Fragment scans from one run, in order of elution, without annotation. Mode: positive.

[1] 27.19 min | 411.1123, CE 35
mass=212.9960;height=4
mass=230.9937;height=31
mass=249.0168;height=13
mass=317.1752;height=5
mass=375.0537;height=23
mass=393.0112;height=100

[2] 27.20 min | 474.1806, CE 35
mass=230.9276;height=10
mass=248.9467;height=8
mass=375.0712;height=16
mass=392.9170;height=51
mass=410.7631;height=100
mass=455.1744;height=6

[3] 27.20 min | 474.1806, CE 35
mass=230.9128;height=8
mass=249.1024;height=7
mass=374.8739;height=18
mass=392.3727;height=7
mass=393.0229;height=46
mass=394.0459;height=5
mass=410.2966;height=23
mass=410.8990;height=100
mass=411.9722;height=9

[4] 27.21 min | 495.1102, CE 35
mass=409.2951;height=5
mass=451.2239;height=100
mass=477.2295;height=4

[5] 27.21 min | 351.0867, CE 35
mass=171.1088;height=12
mass=189.0506;height=100

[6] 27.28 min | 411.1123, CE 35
mass=167.0423;height=5
mass=213.0626;height=8
mass=231.0330;height=39
mass=232.0323;height=4
mass=248.8531;height=10
mass=253.1435;height=6
mass=311.2167;height=4
mass=357.0667;height=8
mass=374.6749;height=6
mass=392.3269;height=13
mass=393.1335;height=100

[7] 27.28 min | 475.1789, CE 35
mass=230.9227;height=8
mass=248.9159;height=7
mass=374.9508;height=14
mass=392.3867;height=6
mass=393.0053;height=39
mass=410.1864;height=12
mass=410.8970;height=100
mass=411.9330;height=9

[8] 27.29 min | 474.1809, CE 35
mass=230.9769;height=9
mass=249.0146;height=7
mass=375.0670;height=12
mass=392.3543;height=8
mass=393.0874;height=41
mass=410.8124;height=100
mass=455.2061;height=7
mass=456.4891;height=5

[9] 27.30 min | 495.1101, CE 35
mass=409.2252;height=5
mass=451.1888;height=100
mass=477.3353;height=5

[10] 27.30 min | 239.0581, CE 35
mass=101.0192;height=5
mass=132.9360;height=5
mass=221.0011;height=100

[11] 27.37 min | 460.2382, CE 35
mass=213.1214;height=15
mass=247.0677;height=100
mass=248.1399;height=22
mass=282.7254;height=14
mass=326.9933;height=6
mass=328.1582;height=8
mass=345.1288;height=32
mass=346.3083;height=6
mass=378.9885;height=9
mass=393.2957;height=8
mass=416.3065;height=11
mass=437.8445;height=5
mass=441.7640;height=13
mass=451.2942;height=17

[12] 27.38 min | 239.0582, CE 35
mass=101.0082;height=5
mass=132.9306;height=5
mass=221.0367;height=100

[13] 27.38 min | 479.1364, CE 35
mass=393.2758;height=8
mass=435.2635;height=100

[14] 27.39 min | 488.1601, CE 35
mass=230.9609;height=43
mass=249.1007;height=18
mass=276.9761;height=54
mass=302.8138;height=9
mass=311.9937;height=5
mass=320.9800;height=7
mass=357.1324;height=46
mass=358.1393;height=13
mass=370.9613;height=5
mass=388.9935;height=39
mass=406.2379;height=18
mass=407.0492;height=61
mass=424.8694;height=100
mass=469.4291;height=7

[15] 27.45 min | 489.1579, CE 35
mass=230.9480;height=38
mass=249.0098;height=18
mass=260.8365;height=6
mass=276.9164;height=50
mass=278.1035;height=6
mass=302.9207;height=9
mass=320.9215;height=5
mass=359.1264;height=6
mass=389.0787;height=32
mass=406.9790;height=63
mass=408.1147;height=8
mass=424.8580;height=100
mass=425.9969;height=10
mass=435.2230;height=4

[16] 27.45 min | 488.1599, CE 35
mass=231.1366;height=41
mass=248.9923;height=22
mass=260.8174;height=5
mass=276.8919;height=58
mass=302.9421;height=16
mass=320.9624;height=8
mass=325.3198;height=5
mass=357.0776;height=33
mass=358.2193;height=6
mass=370.8235;height=7
mass=389.1088;height=45
mass=406.9087;height=91
mass=424.1793;height=11
mass=424.8907;height=100

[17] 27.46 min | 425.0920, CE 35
mass=131.0277;height=15
mass=231.1894;height=27
mass=248.9363;height=28
mass=277.1512;height=68
mass=303.1058;height=14
mass=307.1512;height=13
mass=332.0610;height=8
mass=348.2861;height=12
mass=379.2232;height=46
mass=389.1565;height=51
mass=406.4407;height=21
mass=407.2331;height=100
mass=415.3652;height=14
mass=416.3747;height=9

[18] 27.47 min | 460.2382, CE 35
mass=145.0461;height=4
mass=247.1656;height=100
mass=248.2061;height=13
mass=253.0192;height=17
mass=259.1556;height=4
mass=283.0066;height=10
mass=295.3414;height=4
mass=343.7202;height=5
mass=345.2379;height=37
mass=346.2147;height=8
mass=372.2307;height=7
mass=397.1147;height=5
mass=416.4602;height=14
mass=451.3579;height=8

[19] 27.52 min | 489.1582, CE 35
mass=230.9412;height=34
mass=248.8448;height=20
mass=276.9333;height=50
mass=303.0224;height=12
mass=370.9219;height=4
mass=389.0198;height=26
mass=406.9519;height=72
mass=408.0432;height=5
mass=424.7639;height=100
mass=425.9735;height=8

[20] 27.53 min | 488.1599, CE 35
mass=230.9306;height=64
mass=248.8535;height=34
mass=260.8408;height=8
mass=276.9435;height=81
mass=302.9486;height=13
mass=321.0378;height=7
mass=357.1009;height=16
mass=371.0412;height=5
mass=389.0699;height=59
mass=406.1710;height=20
mass=407.0014;height=95
mass=424.4397;height=37
mass=425.0611;height=100
mass=452.8100;height=7

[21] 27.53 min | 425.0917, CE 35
mass=231.0625;height=23
mass=248.9327;height=20
mass=260.9976;height=62
mass=262.0618;height=18
mass=263.0934;height=8
mass=277.0190;height=14
mass=302.9800;height=17
mass=307.1847;height=15
mass=378.7210;height=100
mass=379.7087;height=10
mass=380.3717;height=9
mass=389.1926;height=30
mass=406.4234;height=15
mass=407.1620;height=98

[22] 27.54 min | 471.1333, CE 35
mass=167.0622;height=24
mass=321.1709;height=28
mass=323.0691;height=17
mass=339.2105;height=33
mass=340.9919;height=15
mass=377.1284;height=17
mass=395.1127;height=100
mass=425.2191;height=16
mass=429.9915;height=24
mass=452.8568;height=40
mass=453.4667;height=25
mass=457.9116;height=19
mass=461.9357;height=15
mass=462.9590;height=32

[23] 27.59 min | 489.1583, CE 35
mass=230.9709;height=37
mass=248.7976;height=18
mass=276.9160;height=47
mass=303.0961;height=8
mass=320.9540;height=4
mass=389.0941;height=24
mass=406.3854;height=16
mass=407.0665;height=56
mass=408.1900;height=4
mass=424.8410;height=100
mass=425.9030;height=8
mass=452.8718;height=6

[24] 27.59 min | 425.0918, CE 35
mass=231.0377;height=24
mass=248.9089;height=15
mass=261.0699;height=55
mass=262.0668;height=18
mass=263.0501;height=10
mass=277.2515;height=16
mass=307.1241;height=19
mass=321.0674;height=7
mass=371.3036;height=8
mass=378.8465;height=64
mass=379.7305;height=21
mass=388.9827;height=41
mass=405.8037;height=8
mass=406.9818;height=100

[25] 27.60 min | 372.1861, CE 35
mass=114.9721;height=8
mass=192.8592;height=10
mass=222.9737;height=23
mass=258.2692;height=14
mass=258.9588;height=21
mass=295.1233;height=100
mass=353.9779;height=9
mass=354.8746;height=61

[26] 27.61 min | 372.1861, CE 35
mass=114.9843;height=7
mass=211.1200;height=5
mass=223.0408;height=24
mass=240.9183;height=4
mass=254.9907;height=6
mass=259.9156;height=4
mass=294.9973;height=100
mass=296.0732;height=16
mass=354.2249;height=18
mass=355.0046;height=58
mass=355.9576;height=6

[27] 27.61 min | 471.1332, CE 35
mass=167.0586;height=25
mass=168.0434;height=14
mass=177.1142;height=16
mass=294.0556;height=11
mass=322.9288;height=18
mass=341.3414;height=57
mass=351.2759;height=13
mass=352.9471;height=11
mass=367.0187;height=13
mass=391.8393;height=16
mass=395.1266;height=100
mass=407.3084;height=16
mass=435.4177;height=30
mass=453.1843;height=100

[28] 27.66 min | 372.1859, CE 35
mass=114.9151;height=5
mass=162.9221;height=4
mass=192.9528;height=6
mass=223.0626;height=20
mass=258.7863;height=26
mass=294.9061;height=100
mass=354.1242;height=18
mass=354.9312;height=43

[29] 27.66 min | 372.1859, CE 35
mass=115.0202;height=8
mass=192.7764;height=9
mass=222.8827;height=25
mass=258.7164;height=22
mass=294.9540;height=100
mass=296.0868;height=6
mass=353.9994;height=11
mass=354.7956;height=69
mass=355.8712;height=10

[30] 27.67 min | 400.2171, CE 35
mass=114.9544;height=21
mass=237.1129;height=26
mass=251.2715;height=69
mass=252.2154;height=43
mass=259.0637;height=39
mass=265.1382;height=20
mass=268.1731;height=18
mass=295.0883;height=100
mass=323.0226;height=17
mass=381.3869;height=33
mass=382.4271;height=16
mass=385.2155;height=24
mass=390.4704;height=19
mass=391.1499;height=17

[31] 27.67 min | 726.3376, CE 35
mass=243.0468;height=25
mass=391.2413;height=64
mass=489.6598;height=43
mass=499.2654;height=44
mass=521.1519;height=32
mass=525.1768;height=55
mass=552.0972;height=34
mass=565.3994;height=54
mass=579.2361;height=38
mass=596.3163;height=100
mass=681.0234;height=61
mass=683.2562;height=28
mass=708.8371;height=32
mass=709.4778;height=30

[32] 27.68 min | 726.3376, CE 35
mass=247.2102;height=92
mass=255.2548;height=30
mass=409.2538;height=79
mass=424.9775;height=24
mass=466.7020;height=78
mass=507.0259;height=24
mass=527.3381;height=46
mass=538.0533;height=87
mass=572.0369;height=26
mass=624.5869;height=100
mass=645.7095;height=35
mass=679.6345;height=58
mass=707.4449;height=41

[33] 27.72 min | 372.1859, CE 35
mass=115.0280;height=6
mass=192.9146;height=7
mass=222.8289;height=25
mass=258.8980;height=26
mass=294.9023;height=100
mass=354.7367;height=55

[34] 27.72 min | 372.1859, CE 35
mass=114.9553;height=6
mass=222.8932;height=28
mass=259.1089;height=13
mass=294.8889;height=100
mass=295.9856;height=6
mass=354.7433;height=88
mass=355.8569;height=7

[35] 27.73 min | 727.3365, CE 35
mass=395.0512;height=25
mass=425.0804;height=21
mass=499.4886;height=70
mass=509.3575;height=29
mass=547.0568;height=58
mass=557.2852;height=47
mass=564.2573;height=50
mass=575.2199;height=27
mass=578.8942;height=25
mass=609.1596;height=100
mass=615.7830;height=35
mass=638.8195;height=39
mass=673.5043;height=41
mass=693.3911;height=17

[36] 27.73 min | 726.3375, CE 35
mass=286.0690;height=7
mass=424.1373;height=5
mass=522.4832;height=21
mass=532.4116;height=12
mass=550.1990;height=14
mass=555.5413;height=52
mass=578.0446;height=22
mass=587.0257;height=21
mass=597.3864;height=29
mass=656.9345;height=37
mass=705.3434;height=100
mass=707.3797;height=63
mass=708.5123;height=34
mass=709.4401;height=9

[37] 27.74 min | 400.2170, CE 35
mass=178.1628;height=14
mass=192.8322;height=12
mass=222.9606;height=17
mass=237.2545;height=7
mass=251.1298;height=20
mass=268.2444;height=11
mass=279.2647;height=7
mass=294.9514;height=100
mass=295.7335;height=6
mass=297.1971;height=7
mass=340.1779;height=8
mass=355.0537;height=9
mass=381.1436;height=11
mass=382.1760;height=8

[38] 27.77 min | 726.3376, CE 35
mass=303.3520;height=23
mass=372.8929;height=78
mass=377.3066;height=35
mass=405.4132;height=26
mass=447.1942;height=33
mass=517.3088;height=20
mass=523.2543;height=23
mass=592.4611;height=22
mass=594.6577;height=21
mass=609.3279;height=44
mass=621.0207;height=26
mass=627.1340;height=26
mass=646.0127;height=100
mass=691.3592;height=47

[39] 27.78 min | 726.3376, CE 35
mass=446.0031;height=83
mass=451.6848;height=91
mass=493.3685;height=59
mass=511.4736;height=52
mass=523.7003;height=29
mass=578.5745;height=100
mass=580.8691;height=44
mass=594.2086;height=69
mass=596.1014;height=29
mass=613.7719;height=90
mass=615.0943;height=39
mass=648.8375;height=77
mass=664.7929;height=61
mass=707.4820;height=40

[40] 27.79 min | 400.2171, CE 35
mass=132.9600;height=14
mass=145.0421;height=10
mass=150.9234;height=10
mass=222.9964;height=42
mass=237.0851;height=12
mass=258.7907;height=50
mass=294.1482;height=17
mass=295.0564;height=100
mass=297.1236;height=15
mass=340.1707;height=10
mass=349.1613;height=16
mass=355.2487;height=12
mass=381.4200;height=43
mass=390.4148;height=14

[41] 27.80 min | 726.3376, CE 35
mass=374.2394;height=18
mass=551.2919;height=100
mass=580.0753;height=6

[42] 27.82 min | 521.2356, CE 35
mass=167.0834;height=100
mass=298.9778;height=11

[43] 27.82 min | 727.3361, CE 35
mass=373.3187;height=5
mass=374.3167;height=41
mass=516.5314;height=6
mass=551.2844;height=100
mass=595.9332;height=5
mass=596.6135;height=4
mass=710.4581;height=6

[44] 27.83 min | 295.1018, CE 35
mass=96.9522;height=39
mass=114.9872;height=96
mass=126.9925;height=11
mass=132.8978;height=47
mass=145.0014;height=50
mass=169.0161;height=10
mass=175.0114;height=22
mass=205.1003;height=11
mass=217.1046;height=10
mass=223.1578;height=10
mass=241.0336;height=50
mass=249.0329;height=19
mass=259.1801;height=93
mass=277.1693;height=100

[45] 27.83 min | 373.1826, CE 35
mass=222.9761;height=7
mass=242.1527;height=5
mass=257.1342;height=28
mass=258.7325;height=5
mass=263.0537;height=11
mass=278.1790;height=52
mass=293.0947;height=9
mass=294.9581;height=22
mass=296.0907;height=9
mass=308.2481;height=100
mass=323.1779;height=73
mass=344.2136;height=39
mass=354.7388;height=15
mass=356.4408;height=5

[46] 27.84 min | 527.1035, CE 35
mass=409.1171;height=100

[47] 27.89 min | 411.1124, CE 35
mass=230.9101;height=25
mass=249.1903;height=11
mass=262.3144;height=7
mass=263.2333;height=48
mass=278.8336;height=8
mass=363.1971;height=6
mass=364.3705;height=5
mass=365.0843;height=5
mass=374.0175;height=4
mass=375.0870;height=13
mass=380.0833;height=16
mass=381.0794;height=47
mass=392.4739;height=27
mass=393.1911;height=100

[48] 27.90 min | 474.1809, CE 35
mass=231.0454;height=10
mass=249.1047;height=4
mass=374.9644;height=12
mass=392.3664;height=5
mass=393.1020;height=50
mass=410.7902;height=100
mass=455.2610;height=5
mass=456.3385;height=5

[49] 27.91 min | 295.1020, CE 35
mass=96.9748;height=33
mass=114.9108;height=79
mass=133.0234;height=40
mass=145.0406;height=40
mass=169.0426;height=11
mass=175.1436;height=19
mass=205.1599;height=8
mass=217.1373;height=5
mass=223.0016;height=10
mass=233.1188;height=13
mass=240.9988;height=40
mass=249.1724;height=29
mass=258.9225;height=82
mass=276.9782;height=100

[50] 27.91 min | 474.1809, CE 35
mass=231.0364;height=9
mass=248.9126;height=8
mass=357.0569;height=7
mass=374.8499;height=20
mass=392.3142;height=6
mass=393.0204;height=49
mass=394.0475;height=5
mass=410.3669;height=26
mass=410.9670;height=100
mass=411.9495;height=13
mass=457.1847;height=7

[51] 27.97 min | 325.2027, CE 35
mass=235.1432;height=44
mass=253.1067;height=38
mass=268.1893;height=27
mass=269.2217;height=8
mass=307.2007;height=100

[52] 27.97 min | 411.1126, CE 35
mass=126.9761;height=5
mass=231.0020;height=17
mass=249.1714;height=5
mass=263.1404;height=27
mass=279.1592;height=15
mass=281.0758;height=9
mass=293.1707;height=7
mass=363.0457;height=5
mass=375.2281;height=16
mass=378.9253;height=5
mass=380.0803;height=21
mass=381.1672;height=30
mass=392.9418;height=100
mass=402.0620;height=6

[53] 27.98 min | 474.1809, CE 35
mass=231.0513;height=16
mass=248.8581;height=11
mass=374.9115;height=23
mass=392.9021;height=69
mass=410.3564;height=33
mass=411.0251;height=100
mass=455.2003;height=7
mass=456.2695;height=10

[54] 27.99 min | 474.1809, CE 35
mass=230.9526;height=8
mass=248.9071;height=8
mass=357.0500;height=7
mass=374.9344;height=17
mass=392.3838;height=6
mass=393.0005;height=39
mass=394.0921;height=6
mass=410.8573;height=100
mass=411.9608;height=12
mass=457.1537;height=8

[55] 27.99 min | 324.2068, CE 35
mass=234.1816;height=4
mass=235.1556;height=6
mass=252.1556;height=5
mass=268.1836;height=100
mass=306.2148;height=14
mass=307.2186;height=7

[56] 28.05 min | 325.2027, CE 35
mass=235.1011;height=46
mass=253.0989;height=41
mass=268.1842;height=14
mass=269.2040;height=10
mass=307.2205;height=100

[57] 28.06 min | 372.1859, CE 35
mass=115.0193;height=7
mass=192.7838;height=9
mass=223.0087;height=24
mass=258.0669;height=9
mass=258.8790;height=23
mass=294.3340;height=15
mass=294.9808;height=100
mass=353.4238;height=10
mass=354.1061;height=5
mass=354.7908;height=73

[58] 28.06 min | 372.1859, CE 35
mass=114.9247;height=6
mass=162.9709;height=4
mass=222.9919;height=25
mass=224.0170;height=5
mass=240.8666;height=7
mass=253.1941;height=6
mass=259.0190;height=18
mass=294.9506;height=100
mass=296.0476;height=14
mass=309.1114;height=5
mass=329.2483;height=5
mass=354.3227;height=37
mass=355.0113;height=62
mass=355.8765;height=9

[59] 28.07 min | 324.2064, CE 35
mass=235.2220;height=6
mass=252.1164;height=6
mass=268.1776;height=100
mass=306.2041;height=13
mass=307.2833;height=6

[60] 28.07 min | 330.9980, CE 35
mass=289.9206;height=100
mass=313.2437;height=21

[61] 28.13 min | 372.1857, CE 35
mass=114.9460;height=8
mass=133.0023;height=4
mass=162.9684;height=6
mass=192.8092;height=11
mass=222.8138;height=33
mass=258.0599;height=6
mass=258.8847;height=41
mass=295.1434;height=100
mass=353.6993;height=11
mass=354.7354;height=85

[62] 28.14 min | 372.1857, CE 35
mass=114.8408;height=5
mass=192.9267;height=6
mass=222.9169;height=32
mass=240.8544;height=7
mass=258.0892;height=8
mass=258.8432;height=19
mass=295.0339;height=100
mass=295.9632;height=7
mass=354.1328;height=22
mass=354.8529;height=98
mass=355.9135;height=8

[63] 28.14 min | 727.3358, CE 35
mass=284.6853;height=46
mass=316.9304;height=45
mass=401.4495;height=47
mass=449.0878;height=66
mass=461.9288;height=36
mass=497.2278;height=48
mass=514.7612;height=100
mass=529.7790;height=61
mass=556.6444;height=74
mass=565.0059;height=38
mass=579.1968;height=74
mass=581.1475;height=42
mass=597.4155;height=39
mass=660.2670;height=54

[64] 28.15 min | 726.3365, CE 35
mass=365.0115;height=7
mass=439.3351;height=28
mass=493.7053;height=12
mass=510.1360;height=9
mass=549.5916;height=13
mass=560.4641;height=19
mass=592.3702;height=13
mass=610.4856;height=7
mass=623.2438;height=14
mass=644.6467;height=19
mass=666.1373;height=24
mass=668.4473;height=20
mass=690.5769;height=10
mass=708.5840;height=100

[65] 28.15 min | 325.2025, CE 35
mass=235.1501;height=47
mass=253.1255;height=38
mass=268.2272;height=39
mass=269.1953;height=17
mass=307.2082;height=100

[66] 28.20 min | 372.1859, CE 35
mass=114.9655;height=8
mass=192.8939;height=6
mass=223.0292;height=19
mass=258.8780;height=24
mass=294.8797;height=100
mass=353.8529;height=6
mass=354.8441;height=53

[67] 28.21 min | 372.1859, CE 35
mass=114.8453;height=5
mass=192.8245;height=7
mass=222.8819;height=19
mass=241.0604;height=4
mass=294.9054;height=100
mass=295.9612;height=9
mass=354.3407;height=20
mass=354.9578;height=48
mass=355.9237;height=5

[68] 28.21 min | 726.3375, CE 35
mass=222.9423;height=18
mass=371.3005;height=16
mass=377.3898;height=38
mass=460.2760;height=52
mass=462.4890;height=35
mass=463.3505;height=35
mass=549.4863;height=100
mass=565.5131;height=19
mass=589.1084;height=22
mass=603.5505;height=16
mass=609.0717;height=61
mass=639.5920;height=30
mass=708.3250;height=18
mass=709.3566;height=73

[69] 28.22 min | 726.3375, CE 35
mass=469.3315;height=100
mass=502.4726;height=21
mass=540.3723;height=50
mass=696.1295;height=15
mass=708.5285;height=86

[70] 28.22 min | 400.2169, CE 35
mass=133.0119;height=24
mass=178.1721;height=18
mass=192.7887;height=21
mass=222.8994;height=30
mass=251.1770;height=69
mass=252.1114;height=29
mass=259.2704;height=20
mass=269.1245;height=32
mass=295.1632;height=100
mass=332.9995;height=15
mass=354.3584;height=23
mass=355.1645;height=16
mass=379.4407;height=47
mass=380.3796;height=24

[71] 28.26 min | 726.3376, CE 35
mass=224.8526;height=23
mass=234.9983;height=22
mass=351.3044;height=56
mass=395.1998;height=38
mass=409.1139;height=58
mass=525.8816;height=26
mass=543.2952;height=30
mass=553.2536;height=25
mass=565.2287;height=38
mass=595.1605;height=35
mass=655.2168;height=36
mass=682.4860;height=24
mass=708.7186;height=100
mass=709.4844;height=40

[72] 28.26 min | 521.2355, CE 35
mass=166.9861;height=100
mass=299.0388;height=6

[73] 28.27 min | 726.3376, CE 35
mass=550.2943;height=42
mass=572.3515;height=42
mass=659.5997;height=46
mass=681.7849;height=28
mass=708.5336;height=100

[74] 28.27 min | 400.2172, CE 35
mass=178.0240;height=7
mass=192.8937;height=13
mass=222.9211;height=22
mass=240.9678;height=7
mass=251.2255;height=18
mass=252.2360;height=12
mass=259.1488;height=22
mass=269.2623;height=15
mass=295.0221;height=100
mass=337.0002;height=9
mass=339.2804;height=8
mass=381.1734;height=18
mass=382.2806;height=10
mass=390.7581;height=8

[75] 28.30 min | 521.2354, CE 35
mass=167.0240;height=100
mass=299.1535;height=5

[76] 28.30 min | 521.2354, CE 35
mass=167.0397;height=100
mass=168.1273;height=26

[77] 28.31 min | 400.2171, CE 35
mass=114.9435;height=11
mass=223.0451;height=22
mass=251.0786;height=23
mass=259.0565;height=26
mass=260.8670;height=10
mass=265.1155;height=15
mass=295.0644;height=100
mass=337.0727;height=11
mass=354.1815;height=13
mass=355.1780;height=12
mass=379.0985;height=9
mass=380.1165;height=9
mass=381.4477;height=19
mass=382.2633;height=11

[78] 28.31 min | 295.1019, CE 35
mass=96.9736;height=40
mass=114.9759;height=100
mass=132.9825;height=40
mass=145.0509;height=64
mass=168.9774;height=15
mass=174.9968;height=25
mass=205.0715;height=13
mass=217.0157;height=14
mass=223.0344;height=10
mass=233.1708;height=10
mass=241.0430;height=49
mass=249.1259;height=22
mass=259.1464;height=96
mass=277.2369;height=82

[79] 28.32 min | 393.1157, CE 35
mass=149.0199;height=35
mass=150.0066;height=11
mass=231.1563;height=12
mass=261.0461;height=100
mass=269.1919;height=58
mass=270.2272;height=42
mass=271.1508;height=14
mass=275.0345;height=48
mass=312.0186;height=11
mass=313.1371;height=32
mass=363.1404;height=11
mass=374.6828;height=22
mass=375.2937;height=42
mass=383.3854;height=15

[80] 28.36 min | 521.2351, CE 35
mass=167.0088;height=100
mass=299.1229;height=4

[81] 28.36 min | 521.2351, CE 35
mass=166.9833;height=100
mass=168.0524;height=35

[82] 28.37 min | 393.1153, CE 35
mass=149.0240;height=55
mass=150.0872;height=26
mass=231.0517;height=14
mass=261.0639;height=75
mass=269.1064;height=65
mass=270.0990;height=53
mass=271.2054;height=20
mass=275.0312;height=100
mass=278.8344;height=13
mass=295.2997;height=22
mass=313.1921;height=40
mass=357.0758;height=23
mass=374.3787;height=12
mass=375.2646;height=73

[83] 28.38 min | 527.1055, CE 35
mass=351.1152;height=14
mass=409.1195;height=100

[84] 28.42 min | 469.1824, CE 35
mass=167.0404;height=100

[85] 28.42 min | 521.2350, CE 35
mass=167.1167;height=100
mass=168.0498;height=65
mass=300.2946;height=5

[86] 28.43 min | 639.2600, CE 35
mass=293.1652;height=24
mass=320.8419;height=42
mass=338.9057;height=100
mass=463.2111;height=17
mass=472.5017;height=29
mass=473.2911;height=24
mass=491.4056;height=17
mass=504.7366;height=18
mass=509.2967;height=28
mass=551.3297;height=21
mass=557.8119;height=26
mass=572.2275;height=20
mass=621.3516;height=80
mass=622.2471;height=27

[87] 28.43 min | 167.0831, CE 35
mass=121.0253;height=100
mass=148.9446;height=6

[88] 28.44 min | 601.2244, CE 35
mass=277.2374;height=22
mass=299.1897;height=54
mass=409.1416;height=100
mass=445.2672;height=29
mass=460.9507;height=56
mass=469.2217;height=28
mass=477.3780;height=22
mass=521.5345;height=33
mass=571.6552;height=27
mass=576.0764;height=49
mass=582.0412;height=35
mass=583.1055;height=70
mass=586.6981;height=73
mass=591.7448;height=83

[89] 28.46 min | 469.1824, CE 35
mass=167.1212;height=100
mass=451.2547;height=6

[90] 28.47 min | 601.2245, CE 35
mass=276.0342;height=24
mass=308.9581;height=35
mass=373.4265;height=34
mass=383.0460;height=30
mass=409.2548;height=100
mass=411.1175;height=26
mass=421.4502;height=26
mass=423.1710;height=26
mass=439.2303;height=83
mass=470.1522;height=20
mass=483.2189;height=46
mass=491.3970;height=25
mass=540.9453;height=35
mass=583.2667;height=74

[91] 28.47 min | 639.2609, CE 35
mass=242.8568;height=27
mass=293.2841;height=56
mass=310.6700;height=46
mass=320.9157;height=100
mass=338.3660;height=45
mass=339.0575;height=87
mass=392.4146;height=36
mass=463.3073;height=24
mass=472.8402;height=81
mass=505.1862;height=30
mass=592.9256;height=26
mass=594.2816;height=24
mass=621.2971;height=68
mass=629.6635;height=31

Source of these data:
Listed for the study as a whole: Petroselinum crispum, blank sample
Mass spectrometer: LTQ-FT (Thermo Fisher Scientific)
Run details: organism: Petroselinum crispum; tissue: root; treatment: cultivation shelf grown, 15N labeled
Project: LC-MS analysis of parsley
